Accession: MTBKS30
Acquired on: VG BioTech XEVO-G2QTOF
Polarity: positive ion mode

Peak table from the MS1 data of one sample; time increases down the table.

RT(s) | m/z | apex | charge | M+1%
252 | 253.180 | 2.3e2 | - | -
253 | 606.265 | 3.4e2 | - | -
253 | 714.290 | 3.1e2 | - | -
253 | 145.049 | 1.8e2 | - | -
253 | 127.039 | 1.5e2 | - | -
253 | 147.116 | 1.3e2 | - | -
253 | 125.096 | 1.2e2 | - | -
254 | 604.257 | 3.9e2 | - | -
254 | 169.976 | 2.4e2 | - | -
254 | 186.954 | 2.0e2 | - | -
254 | 143.040 | 1.9e2 | - | -
255 | 664.193 | 3.4e2 | - | -
255 | 121.064 | 1.7e2 | - | -
255 | 775.270 | 1.2e2 | - | -
255 | 636.262 | 3.3e2 | - | -
255 | 130.008 | 3.1e2 | - | -
255 | 450.120 | 2.9e2 | - | -
255 | 654.247 | 2.9e2 | - | -
255 | 527.194 | 2.8e2 | - | -
255 | 576.264 | 2.0e2 | - | -
255 | 792.283 | 1.8e2 | - | -
256 | 952.808 | 4.8e2 | - | -
256 | 1191.006 | 3.9e2 | 2 | 124
256 | 794.850 | 3.6e2 | - | -
256 | 1191.247 | 3.0e2 | - | -
256 | 604.233 | 2.3e2 | 1 | 42
256 | 774.277 | 1.7e2 | - | -
256 | 705.239 | 1.7e2 | - | -
256 | 210.154 | 5.0e2 | - | -
256 | 794.338 | 4.2e2 | 3 | 87
256 | 520.259 | 3.1e2 | - | -
257 | 646.206 | 4.7e2 | 1 | 32
257 | 151.111 | 4.0e2 | - | -
257 | 672.266 | 3.9e2 | - | -
257 | 515.225 | 3.7e2 | - | -
257 | 1190.759 | 2.2e2 | 2 | 136
257 | 532.166 | 1.8e2 | - | -
257 | 337.093 | 1.7e2 | - | -
257 | 605.263 | 1.7e2 | - | -
257 | 506.189 | 1.7e2 | - | -
257 | 340.193 | 1.5e2 | - | -
257 | 181.124 | 1.5e2 | - | -
257 | 139.111 | 1.4e2 | - | -
257 | 532.185 | 5.0e2 | - | -
257 | 665.215 | 4.5e2 | - | -
257 | 953.612 | 4.2e2 | - | -
257 | 794.176 | 4.0e2 | 3 | 103
257 | 197.076 | 2.3e2 | - | -
257 | 656.364 | 2.1e2 | - | -
257 | 549.212 | 1.7e2 | - | -
257 | 195.140 | 1.7e2 | - | -
257 | 284.125 | 1.2e2 | - | -
258 | 411.164 | 2.3e2 | - | -
258 | 191.140 | 1.9e2 | - | -
258 | 161.133 | 1.4e2 | - | -
258 | 794.681 | 3.1e2 | - | -
258 | 562.189 | 2.8e2 | - | -
258 | 303.126 | 2.5e2 | - | -
258 | 629.170 | 1.4e2 | - | -
258 | 529.207 | 4.6e2 | - | -
258 | 636.254 | 3.8e2 | - | -
258 | 291.093 | 2.7e2 | - | -
258 | 494.197 | 1.9e2 | - | -
258 | 501.214 | 1.3e2 | - | -
259 | 494.176 | 1.3e2 | - | -
260 | 219.174 | 4.0e2 | - | -
260 | 655.178 | 2.6e2 | - | -
263 | 869.343 | 4.0e2 | 1 | 42
263 | 793.244 | 3.9e2 | - | -
263 | 137.096 | 3.0e2 | - | -
263 | 181.085 | 1.3e2 | - | -
263 | 509.192 | 1.2e2 | - | -
263 | 499.172 | 2.6e2 | - | -
263 | 705.219 | 2.3e2 | 1 | 55
263 | 606.290 | 1.9e2 | - | -
264 | 111.020 | 4.8e2 | - | -
264 | 330.128 | 3.2e2 | - | -
264 | 793.271 | 1.8e2 | - | -
264 | 664.193 | 1.7e2 | - | -
264 | 345.143 | 1.2e2 | - | -
264 | 165.089 | 4.2e2 | - | -
264 | 576.279 | 3.8e2 | 1 | 55
264 | 779.251 | 2.7e2 | - | -
264 | 552.285 | 2.4e2 | - | -
264 | 705.248 | 2.1e2 | - | -
264 | 405.116 | 1.8e2 | - | -
264 | 163.035 | 1.7e2 | - | -
264 | 213.072 | 1.6e2 | - | -
264 | 197.116 | 1.5e2 | - | -
264 | 154.990 | 1.5e2 | - | -
264 | 217.157 | 3.2e2 | - | -
264 | 102.014 | 1.4e2 | - | -
264 | 253.184 | 1.2e2 | - | -
265 | 112.017 | 3.4e2 | - | -
265 | 201.163 | 3.0e2 | - | -
265 | 181.121 | 1.7e2 | - | -
265 | 560.246 | 1.6e2 | - | -
265 | 787.308 | 1.3e2 | - | -
265 | 141.089 | 3.1e2 | - | -
265 | 652.213 | 1.8e2 | - | -
265 | 509.172 | 1.6e2 | - | -
265 | 263.132 | 1.3e2 | - | -
265 | 544.216 | 1.2e2 | - | -
266 | 604.261 | 3.8e2 | - | -
266 | 201.168 | 2.0e2 | - | -
266 | 396.192 | 2.0e2 | - | -
266 | 237.185 | 2.0e2 | - | -
266 | 649.155 | 1.3e2 | - | -
266 | 192.148 | 4.0e2 | - | -
266 | 151.111 | 3.7e2 | - | -
266 | 532.189 | 3.5e2 | - | -
266 | 499.194 | 3.4e2 | - | -
266 | 410.165 | 2.7e2 | - | -
266 | 147.117 | 1.7e2 | - | -
266 | 163.150 | 1.5e2 | - | -
267 | 158.006 | 3.7e2 | - | -
267 | 606.247 | 2.7e2 | - | -
267 | 130.121 | 2.4e2 | - | -
267 | 265.178 | 2.4e2 | - | -
267 | 607.266 | 2.0e2 | - | -
267 | 667.220 | 1.9e2 | - | -
267 | 493.195 | 1.3e2 | - | -
267 | 250.131 | 1.2e2 | - | -
268 | 121.101 | 1.3e2 | - | -
268 | 609.175 | 4.8e2 | - | -
268 | 588.265 | 1.9e2 | - | -
268 | 182.985 | 1.7e2 | - | -
269 | 169.976 | 3.0e2 | - | -
269 | 822.304 | 2.7e2 | - | -
269 | 666.230 | 1.9e2 | - | -
269 | 128.951 | 1.7e2 | - | -
269 | 253.173 | 1.6e2 | - | -
269 | 690.270 | 1.6e2 | - | -
270 | 153.092 | 1.4e2 | - | -
270 | 153.128 | 1.3e2 | - | -
270 | 585.230 | 1.2e2 | - | -
270 | 853.341 | 1.2e2 | - | -
270 | 668.249 | 1.2e2 | - | -
272 | 576.261 | 3.6e2 | - | -
272 | 425.128 | 1.8e2 | - | -
272 | 653.256 | 1.5e2 | - | -
273 | 576.272 | 4.7e2 | - | -
273 | 340.194 | 4.6e2 | - | -
273 | 607.257 | 4.3e2 | - | -
273 | 660.261 | 3.5e2 | - | -
273 | 393.186 | 2.9e2 | - | -
273 | 793.254 | 2.7e2 | - | -
274 | 184.984 | 2.2e2 | - | -
274 | 836.256 | 1.5e2 | - | -
275 | 654.261 | 2.0e2 | - | -
276 | 121.064 | 1.3e2 | - | -
276 | 484.206 | 1.3e2 | - | -
277 | 130.007 | 3.1e2 | - | -
277 | 646.274 | 2.5e2 | - | -
277 | 143.038 | 2.2e2 | - | -
277 | 135.116 | 1.3e2 | - | -
278 | 112.016 | 2.7e2 | - | -
278 | 119.086 | 2.7e2 | - | -
278 | 608.294 | 2.3e2 | - | -
278 | 608.276 | 2.1e2 | - | -
278 | 618.232 | 2.1e2 | - | -
278 | 127.036 | 1.6e2 | - | -
278 | 660.250 | 1.2e2 | - | -
279 | 618.247 | 2.4e2 | - | -
281 | 605.263 | 2.0e2 | - | -
282 | 630.271 | 3.0e2 | - | -
282 | 169.978 | 2.9e2 | - | -
282 | 590.258 | 2.5e2 | - | -
283 | 545.209 | 4.9e2 | - | -
283 | 154.991 | 2.0e2 | - | -
283 | 201.163 | 4.8e2 | - | -
283 | 237.186 | 2.4e2 | - | -
283 | 528.200 | 2.2e2 | - | -
283 | 125.095 | 1.8e2 | - | -
283 | 642.233 | 1.5e2 | - | -
284 | 510.194 | 4.4e2 | - | -
284 | 625.167 | 3.5e2 | - | -
284 | 191.139 | 3.2e2 | - | -
284 | 877.773 | 2.8e2 | - | -
284 | 130.964 | 2.4e2 | - | -
284 | 191.147 | 2.4e2 | - | -
284 | 455.212 | 1.5e2 | - | -
284 | 877.963 | 1.5e2 | - | -
287 | 1065.451 | 2.9e2 | - | -
287 | 1097.216 | 2.0e2 | - | -
287 | 650.305 | 1.7e2 | - | -
287 | 853.345 | 1.2e2 | - | -
287 | 877.570 | 1.9e2 | - | -
290 | 201.160 | 3.5e2 | - | -
290 | 662.241 | 2.8e2 | - | -
290 | 1231.435 | 2.8e2 | - | -
290 | 112.016 | 2.7e2 | - | -
290 | 143.039 | 1.7e2 | - | -
291 | 467.243 | 3.8e2 | - | -
291 | 235.170 | 3.3e2 | - | -
291 | 110.020 | 2.8e2 | - | -
291 | 567.199 | 2.3e2 | - | -
291 | 672.221 | 2.1e2 | - | -
292 | 788.298 | 3.6e2 | - | -
292 | 837.296 | 3.0e2 | - | -
